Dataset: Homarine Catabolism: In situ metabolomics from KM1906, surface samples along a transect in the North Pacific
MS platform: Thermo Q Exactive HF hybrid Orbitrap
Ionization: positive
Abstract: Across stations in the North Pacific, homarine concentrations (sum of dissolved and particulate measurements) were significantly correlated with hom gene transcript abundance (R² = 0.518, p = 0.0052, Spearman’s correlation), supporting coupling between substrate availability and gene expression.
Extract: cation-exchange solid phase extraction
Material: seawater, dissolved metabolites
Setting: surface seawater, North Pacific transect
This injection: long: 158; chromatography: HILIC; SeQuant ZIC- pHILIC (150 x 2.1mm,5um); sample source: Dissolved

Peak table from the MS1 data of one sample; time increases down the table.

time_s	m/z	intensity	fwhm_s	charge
1253	221.017	1.5e4	12	-
1253	214.255	1.5e4	7	-
1253	166.050	1.5e4	61	-
1253	178.903	1.5e4	46	-
1254	506.853	1.9e4	21	-
1254	110.060	1.8e4	13	-
1255	77.039	4.5e4	6	-
1255	165.068	1.5e4	8	-
1256	309.041	1.8e4	86	-
1256	424.264	1.6e4	18	-
1256	183.102	1.5e4	44	-
1256	173.081	1.5e4	40	-
1256	227.255	1.5e4	7	-
1257	143.011	1.6e4	28	-
1258	128.082	1.9e4	11	-
1258	125.091	1.8e4	47	-
1258	234.116	1.7e4	119	-
1258	108.081	1.5e4	6	-
1259	141.051	6.7e4	34	-
1259	193.095	1.6e4	7	-
1259	185.154	1.5e4	40	-
1260	233.122	2.1e4	14	-
1260	182.165	1.8e4	55	-
1262	237.076	1.9e4	20	-
1262	89.060	1.6e4	11	-
1262	299.943	1.4e4	27	-
1263	318.939	4.0e4	40	-
1263	227.252	2.1e4	115	-
1263	298.910	1.7e4	8	-
1264	202.144	1.7e4	36	-
1264	240.142	1.5e4	31	-
1265	90.092	5.6e4	91	-
1265	274.994	1.9e4	96	-
1265	212.212	1.8e4	164	-
1265	322.867	1.6e4	28	-
1265	421.874	1.5e4	9	-
1265	117.066	1.5e4	6	-
1265	255.116	1.8e4	13	-
1265	340.268	1.8e4	81	-
1265	109.076	1.5e4	14	-
1266	77.039	5.1e4	47	-
1267	390.965	2.3e4	9	-
1267	218.985	1.8e4	51	-
1267	171.959	1.4e4	25	-
1268	124.041	3.1e4	15	-
1268	159.065	2.4e4	28	-
1268	214.906	2.0e4	39	-
1268	171.102	1.8e4	180	-
1268	266.915	1.5e4	10	-
1268	185.117	1.5e4	16	-
1269	251.978	1.5e4	11	-
1271	414.836	1.6e4	23	-
1271	130.967	1.5e4	21	-
1272	222.966	1.7e4	21	-
1272	170.154	1.7e4	44	-
1272	211.170	1.7e4	8	-
1272	87.067	1.6e4	26	-
1272	436.819	1.5e4	13	-
1273	379.901	2.0e4	16	-
1273	462.147	1.8e4	54	-
1273	128.093	1.7e4	26	-
1274	336.860	2.6e4	16	-
1275	141.051	6.1e4	26	-
1275	239.128	1.8e4	72	-
1275	255.116	1.5e4	15	-
1276	144.081	1.6e4	7	-
1277	156.138	2.0e4	54	-
1277	259.916	2.0e4	34	-
1277	70.041	1.7e4	18	-
1278	181.939	3.5e4	22	-
1278	228.105	2.2e4	85	-
1278	159.022	1.8e4	11	-
1278	447.347	1.7e4	24	-
1278	195.975	1.7e4	33	-
1278	89.060	1.7e4	26	-
1278	120.072	1.7e4	7	-
1278	108.045	1.5e4	17	-
1278	280.162	1.4e4	15	-
1279	101.079	1.9e4	15	-
1279	230.140	1.8e4	9	-
1279	209.154	1.7e4	12	-
1279	232.114	1.7e4	25	-
1279	163.033	1.4e4	27	-
1279	304.248	1.8e4	35	-
1279	374.857	1.8e4	42	-
1279	92.071	1.6e4	14	-
1280	442.901	1.5e4	9	-
1280	238.898	1.4e4	17	-
1282	97.051	1.8e4	10	-
1282	355.369	1.6e4	20	-
1283	143.107	1.9e4	45	-
1283	179.064	1.5e4	20	-
1285	227.201	1.4e4	8	-
1287	163.033	1.8e4	26	-
1287	287.179	1.5e4	10	-
1288	343.896	1.7e4	9	-
1289	210.196	2.1e4	13	-
1289	380.859	1.9e4	50	-
1289	139.112	1.7e4	55	-
1289	229.200	1.4e4	13	-
1290	115.076	1.6e4	25	-
1290	240.142	1.5e4	27	-
1290	265.177	1.5e4	9	-
1291	165.068	1.7e4	26	-
1291	120.072	1.5e4	11	-
1292	219.983	1.7e4	33	-
1294	294.972	1.6e4	8	-
1294	457.880	1.6e4	26	-
1296	124.041	3.2e4	16	-
1296	298.910	1.8e4	17	-
1296	183.102	1.6e4	25	-
1296	227.252	1.6e4	13	-
1296	378.875	1.5e4	29	-
1297	479.863	1.9e4	16	-
1298	442.902	1.8e4	14	-
1298	353.936	1.7e4	74	-
1298	109.065	1.5e4	10	-
1299	237.076	1.8e4	30	-
1300	84.045	1.5e4	7	-
1300	144.081	1.5e4	21	-
1301	358.879	1.8e4	11	-
1301	313.996	1.7e4	16	-
1301	108.081	1.5e4	41	-
1301	159.022	1.5e4	8	-
1301	343.896	1.5e4	6	-
1302	97.051	1.8e4	16	-
1302	230.140	1.7e4	6	-
1302	257.968	1.6e4	12	-
1303	266.915	2.4e4	10	-
1303	109.076	1.6e4	7	-
1304	172.133	1.6e4	18	-
1304	158.118	1.5e4	54	-
1305	352.876	1.8e4	26	-
1305	182.165	1.5e4	16	-
1305	404.859	1.5e4	24	-
1305	140.107	1.4e4	9	-
1306	171.102	1.6e4	6	-
1306	185.154	1.5e4	13	-
1307	220.932	1.7e4	33	-
1307	140.143	1.5e4	9	-
1308	124.041	2.7e4	20	-
1310	127.112	1.5e4	29	-
1310	447.926	1.5e4	12	-
1310	211.170	1.4e4	15	-
1311	424.865	1.6e4	15	-
1312	346.882	1.4e4	16	-
1315	280.911	1.9e4	43	-
1315	380.859	1.8e4	4	-
1316	302.882	1.7e4	47	-
